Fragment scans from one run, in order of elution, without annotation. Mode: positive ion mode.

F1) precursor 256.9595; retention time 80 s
74.053/110
100.932/98
101.937/134
133.953/96
134.955/383
134.980/89
136.947/90
152.951/96
152.967/92
162.973/134
164.961/105
176.945/132
176.977/123
178.944/1000
180.945/331
182.961/96
196.953/159
256.962/203

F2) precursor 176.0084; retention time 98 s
97.896/75
97.993/880
98.991/84
101.001/547
106.934/124
106.998/1000
107.996/155
116.005/244
117.000/90
130.063/86
137.001/372
137.992/83
138.012/87
138.949/83
144.989/98
146.005/343
157.961/73
157.999/73

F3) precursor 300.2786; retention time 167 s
55.898/65
117.031/70
117.065/72
130.054/61
140.141/153
141.144/56
149.036/66
149.975/59
162.971/422
164.969/117
185.092/71
197.967/60
219.044/64
220.942/61
221.061/71
240.987/98
257.250/79
300.276/1000

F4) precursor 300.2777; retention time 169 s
123.119/34
158.828/36
162.970/64
179.113/42
194.115/33
207.130/30
211.069/35
212.121/32
215.091/35
223.101/38
223.940/37
235.164/73
240.984/146
263.730/64
281.131/34
282.106/32
291.776/37
300.277/1000

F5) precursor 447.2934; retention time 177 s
113.056/100
148.046/92
155.102/114
191.102/108
193.124/85
251.128/81
265.114/91
269.164/100
276.961/91
296.098/83
353.293/98
368.175/85
371.029/108
378.872/110
419.227/96
427.318/91
445.252/150
447.290/1000

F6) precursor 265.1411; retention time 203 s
136.050/72
138.003/67
138.972/69
168.955/86
169.048/67
188.114/70
191.041/73
192.958/67
198.053/70
200.087/90
201.121/83
207.095/69
210.989/75
213.162/86
222.103/84
263.159/104
263.198/95
265.141/1000

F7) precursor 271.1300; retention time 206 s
97.098/51
111.079/46
134.973/46
156.970/44
175.111/44
191.953/42
204.107/43
204.984/48
211.000/42
211.070/49
219.073/39
230.976/51
250.114/45
251.214/42
268.192/46
269.131/42
269.208/49
271.129/1000

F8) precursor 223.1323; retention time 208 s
77.874/56
105.069/58
121.024/91
127.001/61
133.097/50
139.066/65
149.022/1000
150.025/100
151.026/58
162.072/69
162.974/77
163.968/52
165.081/50
177.054/344
180.025/56
207.135/49
207.170/55
221.158/104

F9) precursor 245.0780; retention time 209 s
127.129/56
157.989/68
159.114/59
163.009/88
164.969/62
185.118/60
186.949/61
203.101/165
204.103/55
205.124/55
211.057/153
213.064/59
214.866/56
221.969/56
226.080/169
243.088/149
243.134/61
245.077/1000

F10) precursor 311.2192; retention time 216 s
136.975/42
139.099/43
148.077/44
153.126/34
173.096/47
183.085/35
216.173/36
232.992/40
233.156/42
248.172/37
260.060/43
271.113/39
275.195/51
291.204/40
293.208/55
294.206/36
296.225/38
311.216/1000

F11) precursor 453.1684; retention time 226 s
158.968/40
193.124/33
203.179/29
231.030/33
239.157/51
245.031/37
258.115/31
350.258/35
362.162/41
373.160/30
374.103/29
374.922/39
390.183/33
395.172/32
398.916/30
403.248/32
417.241/30
453.166/1000

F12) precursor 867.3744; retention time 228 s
124.935/48
359.206/48
403.180/45
437.192/156
453.165/1000
453.504/50
454.167/367
455.165/205
456.162/115
456.220/71
456.846/45
458.183/48
515.719/45
636.357/48
648.849/45
653.034/45
653.725/48
668.217/49

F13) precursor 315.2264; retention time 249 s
101.002/78
101.959/87
111.040/75
125.091/73
126.135/68
139.146/68
157.099/72
162.971/87
234.992/107
235.038/70
235.126/295
257.157/82
257.975/70
260.192/73
269.167/85
313.172/170
313.207/134
315.223/1000

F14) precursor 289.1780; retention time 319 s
57.053/90
109.102/96
113.134/90
125.024/94
137.127/113
140.118/100
175.137/92
207.207/98
228.084/102
253.225/113
254.156/109
273.214/134
274.210/111
281.138/126
287.099/92
287.147/94
287.305/90
289.175/1000

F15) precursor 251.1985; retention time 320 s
95.087/351
109.102/683
123.114/547
126.135/372
137.096/824
137.128/358
147.115/365
151.152/378
155.107/466
155.140/514
168.922/344
193.127/358
206.149/378
207.210/365
217.198/898
225.214/372
235.203/1000
249.185/784

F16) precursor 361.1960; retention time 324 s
119.081/52
133.102/61
189.088/56
229.116/62
277.084/65
279.192/61
285.140/53
293.208/1000
294.123/56
294.208/127
297.268/56
300.703/71
305.147/57
309.179/59
310.181/57
317.153/67
318.175/54
359.207/54

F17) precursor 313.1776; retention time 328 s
136.971/32
170.108/38
186.934/39
192.237/38
194.976/42
198.062/38
214.913/42
227.135/36
230.991/36
232.928/51
241.093/39
243.206/32
252.107/34
268.133/40
295.243/35
311.186/33
311.254/60
313.176/1000

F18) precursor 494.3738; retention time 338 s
169.102/55
178.107/64
304.714/59
309.173/113
311.185/56
313.220/55
318.229/131
318.727/101
327.233/133
327.735/90
336.111/40
336.240/1000
336.743/485
337.241/102
338.230/68
417.188/51
418.213/57
419.199/47

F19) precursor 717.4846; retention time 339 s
229.119/29
291.164/37
309.171/269
310.173/37
311.304/33
327.181/126
339.249/104
345.196/54
383.208/54
399.204/104
400.212/44
401.219/1000
402.223/205
403.224/30
405.222/32
419.232/58
625.434/65
717.476/86

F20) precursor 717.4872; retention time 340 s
291.163/49
309.171/292
311.174/43
327.183/133
327.693/46
339.247/176
340.256/65
399.214/133
400.209/77
401.219/1000
401.419/53
402.224/194
403.228/65
405.203/51
419.230/118
433.753/46
625.431/65
717.479/95

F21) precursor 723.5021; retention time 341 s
292.892/70
321.125/64
339.184/70
339.249/1000
340.249/251
341.257/95
342.264/81
369.104/59
403.225/70
405.197/61
407.232/129
408.230/62
427.089/70
591.819/65
625.212/92
658.398/77
678.201/78
685.389/70

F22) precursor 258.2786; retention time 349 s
121.002/80
121.096/89
129.053/86
129.986/79
133.090/87
134.954/72
177.996/94
181.970/72
183.064/84
189.167/73
201.088/87
202.080/72
207.167/80
215.047/79
237.216/77
256.266/133
256.299/269
258.278/1000

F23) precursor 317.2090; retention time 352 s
97.061/53
120.045/48
133.088/55
145.109/54
161.124/42
188.899/50
217.154/43
217.861/47
219.138/50
255.211/42
259.948/44
271.173/44
273.926/44
279.106/47
281.181/74
299.210/54
315.223/303
317.207/1000

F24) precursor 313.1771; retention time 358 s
109.062/110
131.052/68
155.100/78
169.118/75
173.055/73
174.064/143
187.112/73
189.163/68
233.156/76
260.112/75
265.159/98
275.104/71
277.207/126
277.247/70
289.875/71
293.178/78
296.236/70
313.176/1000

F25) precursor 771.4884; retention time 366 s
170.093/47
225.067/36
226.948/38
243.117/36
248.219/33
321.949/33
335.123/45
352.104/44
362.931/46
394.863/33
485.328/34
498.907/37
543.883/32
573.156/32
673.280/35
696.315/44
768.530/36
771.486/1000

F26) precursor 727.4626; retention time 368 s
247.208/22
288.193/24
301.141/35
330.914/34
382.940/25
385.241/35
387.256/21
419.203/22
423.009/22
451.198/21
636.956/31
641.358/22
647.336/29
658.969/27
706.468/22
724.508/44
724.746/29
727.459/1000

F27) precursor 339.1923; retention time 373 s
149.091/196
166.091/95
194.124/130
209.117/89
223.042/81
224.135/81
231.094/85
245.191/85
256.112/89
259.280/89
261.044/79
296.140/89
298.125/89
301.139/1000
319.222/161
337.172/84
337.230/238
339.191/220

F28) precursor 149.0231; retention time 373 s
87.944/69
108.007/51
110.010/58
111.105/73
112.063/62
117.035/45
121.029/110
121.052/46
132.016/61
132.077/43
133.960/81
135.101/50
136.108/66
147.125/47
149.021/1000

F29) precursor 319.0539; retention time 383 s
167.044/25
200.050/20
205.150/21
226.018/115
227.025/70
228.026/30
230.891/23
232.955/28
248.088/20
254.870/25
258.083/24
264.039/21
287.069/22
291.059/32
295.267/25
303.233/31
317.211/61
319.052/1000

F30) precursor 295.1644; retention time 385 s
109.105/89
121.100/85
123.124/93
145.075/83
149.026/183
160.129/289
175.105/87
177.086/93
203.179/78
212.086/85
242.192/93
249.226/80
250.123/80
257.244/78
293.174/103
293.203/230
293.242/318
295.162/1000

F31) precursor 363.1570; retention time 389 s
72.073/66
122.068/91
123.117/79
128.951/66
139.882/75
202.065/78
220.883/72
226.898/67
226.949/82
275.143/81
287.309/69
301.138/85
320.897/73
325.251/82
337.193/75
348.139/73
361.236/227
363.152/1000

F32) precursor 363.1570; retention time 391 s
147.993/52
158.967/56
165.161/53
219.165/46
255.943/60
274.114/49
275.157/59
282.903/45
286.312/103
287.123/51
287.310/49
315.073/63
347.018/62
348.124/75
360.125/60
360.268/58
361.238/212
363.154/1000

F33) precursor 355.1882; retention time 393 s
97.057/32
104.929/32
141.069/42
155.103/34
220.933/54
221.114/37
228.117/32
268.962/32
275.199/33
277.280/39
308.043/34
315.156/41
316.197/33
343.977/34
353.114/36
353.204/38
353.274/33
355.185/1000

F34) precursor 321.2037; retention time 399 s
88.060/57
133.081/53
143.996/55
194.946/47
223.146/57
245.967/52
253.076/59
261.137/81
265.208/62
277.221/53
277.964/47
291.762/54
304.230/49
319.055/92
319.135/81
319.170/53
319.223/112
321.203/1000

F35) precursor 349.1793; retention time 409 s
100.943/91
173.131/81
200.155/106
220.143/79
235.212/79
249.142/111
260.218/70
270.318/82
273.143/70
275.150/72
300.199/72
301.175/183
305.161/117
308.903/89
309.208/77
329.208/121
344.387/76
349.177/1000

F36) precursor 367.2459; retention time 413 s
158.959/27
209.065/28
215.103/31
243.989/32
257.139/29
291.062/27
309.103/30
309.204/120
310.213/39
320.117/34
323.240/29
325.204/36
331.269/33
341.755/36
351.228/30
365.135/40
365.214/27
367.244/1000

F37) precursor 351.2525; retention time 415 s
173.073/104
208.105/80
239.875/104
244.116/166
277.171/86
303.207/93
309.232/111
310.207/108
313.200/91
326.160/108
331.229/82
349.127/86
349.178/283
351.249/1000

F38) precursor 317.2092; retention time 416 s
91.051/47
99.078/47
109.067/57
191.923/49
211.134/48
217.127/47
231.179/72
244.169/54
250.183/51
253.243/46
255.169/48
257.157/49
274.187/47
297.299/49
315.101/87
315.164/177
315.225/343
317.208/1000

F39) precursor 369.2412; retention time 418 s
107.086/17
144.087/15
166.082/21
171.055/13
205.077/16
230.885/16
243.057/13
258.074/14
279.083/16
284.220/15
287.339/14
308.920/14
321.175/13
321.236/14
326.681/14
367.232/16
367.275/13
369.239/1000

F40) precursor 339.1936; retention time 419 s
116.017/44
134.103/42
171.116/57
183.020/44
184.085/41
225.910/39
245.184/39
252.161/48
263.202/41
270.907/41
291.126/42
291.190/72
295.180/45
308.927/40
319.221/50
337.106/42
337.238/124
339.193/1000

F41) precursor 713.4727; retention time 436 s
226.956/56
263.147/50
287.176/50
320.854/46
365.221/51
365.263/60
367.224/103
368.239/110
369.237/1000
370.241/266
403.240/53
407.227/59
413.262/45
465.184/52
520.241/53
545.248/56
620.051/46
711.428/223

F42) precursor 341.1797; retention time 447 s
93.072/85
133.032/72
136.127/82
145.105/74
165.018/102
165.126/76
175.156/97
188.140/82
201.130/76
235.059/79
246.126/77
263.096/76
323.179/72
336.174/76
339.185/148
339.221/72
339.248/116
341.178/1000

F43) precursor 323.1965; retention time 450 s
73.990/37
109.100/40
119.083/45
133.100/36
149.095/40
191.149/41
192.144/38
203.137/53
208.134/36
219.173/59
220.183/51
275.198/161
277.095/38
278.216/43
320.231/37
321.111/40
321.254/65
323.194/1000

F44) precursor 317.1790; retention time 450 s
95.085/55
97.965/51
113.974/55
123.117/71
124.993/55
137.123/68
150.007/56
205.153/53
209.091/62
243.216/51
245.088/52
249.118/55
280.235/64
299.150/81
314.981/76
315.100/116
315.227/125
317.176/1000

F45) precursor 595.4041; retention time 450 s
110.973/21
197.825/21
235.096/19
275.203/24
275.814/19
301.200/31
316.261/21
317.177/1000
318.181/300
319.176/46
323.194/35
335.188/195
336.191/39
353.198/25
385.234/19
399.314/22
468.173/23
511.284/25

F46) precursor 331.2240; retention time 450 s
145.097/87
152.035/88
155.068/79
188.992/83
204.017/82
219.135/108
219.211/133
237.164/79
237.219/80
238.218/105
259.172/148
265.201/179
285.144/96
288.160/97
299.221/94
329.208/110
329.246/139
331.221/1000

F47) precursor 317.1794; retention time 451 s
110.973/144
133.031/76
135.038/86
137.126/81
149.094/107
163.152/84
165.156/76
175.082/76
221.093/78
222.112/116
261.237/79
277.221/79
279.126/117
279.231/147
280.271/81
315.102/164
315.224/81
317.179/1000

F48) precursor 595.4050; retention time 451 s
129.096/32
139.005/28
195.032/24
211.030/26
231.146/26
301.198/47
303.207/28
316.247/36
317.177/1000
318.179/254
319.178/35
320.185/24
323.205/41
335.187/222
336.190/105
344.794/24
353.305/24
416.843/24

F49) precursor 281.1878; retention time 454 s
109.102/231
149.130/107
163.167/117
166.193/96
169.130/90
177.162/147
181.127/84
215.176/101
218.202/84
235.204/155
239.160/92
243.209/125
251.186/82
254.163/92
262.231/90
279.191/202
279.231/276
281.186/1000

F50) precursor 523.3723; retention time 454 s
135.114/16
191.849/21
219.132/16
273.179/1000
274.181/132
275.182/41
276.188/16
292.705/18
297.711/18
301.235/17
308.242/19
353.144/16
416.404/18
482.366/16
516.432/23
520.228/18
520.396/17
523.369/531

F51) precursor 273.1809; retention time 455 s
89.062/21
98.099/20
104.077/21
110.117/22
112.120/21
123.115/35
141.076/21
149.099/27
170.026/21
174.156/21
176.111/24
195.998/32
212.209/87
229.214/189
230.219/347
231.220/80
248.227/31
273.179/1000

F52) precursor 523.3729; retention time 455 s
183.069/43
183.120/36
211.206/45
226.944/37
267.160/46
267.730/42
268.163/58
273.178/1000
274.181/265
283.141/43
335.117/45
364.192/39
375.175/35
459.160/52
515.416/37
521.148/35
521.329/43
523.369/731

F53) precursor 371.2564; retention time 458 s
109.099/39
135.123/41
144.979/47
150.019/47
190.987/40
263.177/46
265.179/39
267.004/44
291.205/42
293.976/42
311.227/42
312.010/39
340.175/39
349.176/39
352.303/48
352.359/39
369.203/46
371.255/1000

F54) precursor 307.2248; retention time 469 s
98.897/44
126.941/55
157.100/52
163.144/49
167.080/48
180.991/49
181.047/46
205.153/46
236.068/49
241.113/60
259.130/57
305.160/193
305.249/63
305.321/59
307.223/1000

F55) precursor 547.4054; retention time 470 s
98.988/56
120.089/49
121.063/49
173.060/62
173.133/58
293.124/49
293.177/1000
294.181/287
295.194/55
311.188/542
312.190/49
329.198/84
363.190/53
422.257/55
531.419/48
545.321/77
545.352/84
547.406/311

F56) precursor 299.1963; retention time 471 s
113.096/108
135.114/51
149.128/44
155.969/49
157.015/45
157.124/51
164.148/107
199.061/46
211.212/47
219.205/82
225.220/52
229.086/52
237.217/74
238.220/181
255.233/67
256.232/58
297.092/49
299.195/1000

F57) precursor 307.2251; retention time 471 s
137.132/24
145.104/34
145.128/36
163.131/26
167.167/27
173.133/31
175.090/27
187.142/26
223.094/32
233.114/25
234.191/29
254.112/25
277.121/28
296.157/25
296.211/27
305.155/109
305.243/34
307.224/1000

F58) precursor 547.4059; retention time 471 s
203.104/30
213.166/28
244.259/29
251.157/33
279.163/30
293.179/1000
294.182/166
311.188/330
312.195/122
326.713/31
329.199/77
347.953/28
484.313/34
544.339/31
545.221/34
545.325/45
545.380/36
547.400/194

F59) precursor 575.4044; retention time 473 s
213.166/48
297.096/60
299.192/1000
300.199/164
301.175/45
324.260/46
326.163/45
343.191/48
347.329/45
449.255/45
528.170/46
531.422/59
532.423/48
532.431/54
550.437/88
572.429/112
573.421/50
575.398/514

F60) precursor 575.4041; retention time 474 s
133.098/59
158.961/94
159.062/58
172.100/61
209.031/63
219.212/61
232.822/55
252.911/59
270.079/66
299.194/1000
300.199/130
320.231/129
531.440/63
554.416/64
573.365/96
573.386/62
573.459/78
575.401/629

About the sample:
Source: Cyanobacteria
Instrument: maXis
Preparation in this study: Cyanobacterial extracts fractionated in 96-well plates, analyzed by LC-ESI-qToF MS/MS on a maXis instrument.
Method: LC-ESI-qToF MS/MS, maXis
Dataset: Cyanobacteria
Repository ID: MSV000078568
